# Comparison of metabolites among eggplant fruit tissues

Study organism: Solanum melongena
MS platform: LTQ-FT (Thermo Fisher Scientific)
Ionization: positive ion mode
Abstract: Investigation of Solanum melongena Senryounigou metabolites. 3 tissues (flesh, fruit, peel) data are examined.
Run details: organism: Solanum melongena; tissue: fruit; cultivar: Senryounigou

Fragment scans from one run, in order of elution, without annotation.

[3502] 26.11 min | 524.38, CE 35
m/z	интенсивность %
506.35	100
184.19	49
507.47	32
504.46	6
383.25	4
185.22	4

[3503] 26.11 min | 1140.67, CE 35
m/z	интенсивность %
1081.63	100
1082.70	54
1121.62	34
1083.69	24
1122.75	24
1123.91	8
1010.64	7
1084.74	5

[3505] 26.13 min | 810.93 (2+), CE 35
m/z	интенсивность %
736.61	100
680.15	58
666.12	19
737.58	18
722.73	18
1164.58	17
788.24	15
681.13	13
1065.45	9
1165.60	9
1221.64	7
793.66	7
728.12	6
994.50	6
1166.62	5
789.07	4
1222.62	4
723.64	4

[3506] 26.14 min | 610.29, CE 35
m/z	интенсивность %
397.25	100
448.21	96
577.36	29
398.32	25
449.26	22
195.14	14
365.35	13
368.40	12
436.23	12
236.15	9
578.30	8
366.34	5
592.31	4
450.33	4
434.24	3

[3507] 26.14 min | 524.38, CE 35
m/z	интенсивность %
506.43	100
184.08	56
507.55	32
504.37	9
505.33	4
383.28	4
185.10	3

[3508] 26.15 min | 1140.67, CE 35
m/z	интенсивность %
1081.60	100
1082.68	53
1121.72	39
1083.68	23
1122.69	20
1123.66	8
1084.69	5
1111.61	4
879.47	3
1010.67	3

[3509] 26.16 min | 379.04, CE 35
m/z	интенсивность %
310.06	100
311.99	25
311.02	13

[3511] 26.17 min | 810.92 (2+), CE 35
m/z	интенсивность %
736.63	100
680.57	38
679.92	35
737.54	25
788.21	23
1164.59	19
722.62	17
665.91	14
1165.61	12
666.61	11
1221.63	10
1065.49	9
793.62	8
1222.60	8
681.58	6
1066.51	6
994.57	6
789.22	5

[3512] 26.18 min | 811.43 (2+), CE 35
m/z	интенсивность %
736.63	100
680.54	36
679.78	28
737.61	20
788.09	18
1164.62	17
722.69	15
666.56	10
1065.57	10
1165.61	10
793.73	7
1221.66	7
727.75	7
665.84	6
1066.62	5
994.52	5
681.49	4
1166.69	4

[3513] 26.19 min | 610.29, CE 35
m/z	интенсивность %
397.31	100
448.29	99
449.30	26
398.32	25
577.31	24
195.16	16
365.24	16
436.14	14
368.22	13
236.18	10
578.34	8
396.52	7
366.41	5
399.40	5
450.39	4
395.36	4
413.34	4
591.38	4

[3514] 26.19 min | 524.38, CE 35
m/z	интенсивность %
506.39	100
184.07	60
507.52	25
504.43	9
185.12	4

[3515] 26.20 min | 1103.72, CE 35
m/z	интенсивность %
665.30	100
666.42	39
1043.48	37
647.40	27
1083.67	19
1044.59	19
607.35	11
485.32	10
892.48	9
648.32	9
1045.61	8
339.21	8
667.38	7
1084.69	7
891.60	6
486.36	6
608.47	6
632.43	6
